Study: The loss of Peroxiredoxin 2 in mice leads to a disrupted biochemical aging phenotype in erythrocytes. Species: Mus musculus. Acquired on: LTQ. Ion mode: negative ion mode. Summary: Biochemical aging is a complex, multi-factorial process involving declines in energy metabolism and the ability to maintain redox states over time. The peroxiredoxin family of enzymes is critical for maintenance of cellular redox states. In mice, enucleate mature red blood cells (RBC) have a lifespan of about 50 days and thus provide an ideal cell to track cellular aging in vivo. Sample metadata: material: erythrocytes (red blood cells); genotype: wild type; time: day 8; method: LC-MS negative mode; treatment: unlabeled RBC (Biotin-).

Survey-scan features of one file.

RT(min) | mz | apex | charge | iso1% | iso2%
5.34 | 382.5 | 1.1e4 | - | - | -
5.34 | 848.2 | 1.1e4 | 1 | 80 | -
5.34 | 540.6 | 1.1e4 | - | - | -
5.34 | 433.2 | 1.0e4 | - | - | -
5.34 | 421.1 | 9.7e3 | - | - | -
5.34 | 554.1 | 9.1e3 | - | - | -
5.34 | 458.3 | 9.1e3 | - | - | -
5.34 | 383.3 | 9.1e3 | - | - | -
5.34 | 194.3 | 8.7e3 | - | - | -
5.34 | 443.7 | 8.6e3 | - | - | -
5.34 | 361.2 | 8.1e3 | - | - | -
5.34 | 805.3 | 8.1e3 | - | - | -
5.34 | 207.1 | 8.1e3 | - | - | -
5.34 | 416.4 | 7.9e3 | - | - | -
5.34 | 351.2 | 7.6e3 | - | - | -
5.34 | 902.0 | 7.1e3 | - | - | -
5.34 | 192.3 | 6.8e3 | - | - | -
5.34 | 886.0 | 6.7e3 | 1 | 73 | -
5.34 | 181.2 | 5.9e3 | - | - | -
5.34 | 413.5 | 5.6e3 | - | - | -
5.34 | 749.4 | 4.6e3 | - | - | -
5.34 | 579.4 | 3.4e3 | - | - | -
5.35 | 791.8 | 1.4e4 | - | - | -
5.35 | 820.2 | 1.4e4 | - | - | -
5.35 | 610.2 | 1.4e4 | - | - | -
5.35 | 371.4 | 1.3e4 | - | - | -
5.35 | 107.9 | 1.3e4 | - | - | -
5.35 | 880.2 | 1.3e4 | - | - | -
5.35 | 374.8 | 1.2e4 | - | - | -
5.35 | 772.4 | 1.1e4 | - | - | -
5.35 | 478.4 | 1.0e4 | - | - | -
5.35 | 495.3 | 9.2e3 | - | - | -
5.35 | 552.5 | 9.0e3 | - | - | -
5.35 | 152.2 | 8.8e3 | - | - | -
5.35 | 657.1 | 8.0e3 | 1 | 55 | -
5.35 | 356.4 | 7.6e3 | - | - | -
5.35 | 180.3 | 7.1e3 | - | - | -
5.35 | 576.4 | 6.9e3 | - | - | -
5.35 | 600.5 | 6.9e3 | - | - | -
5.35 | 531.8 | 6.9e3 | - | - | -
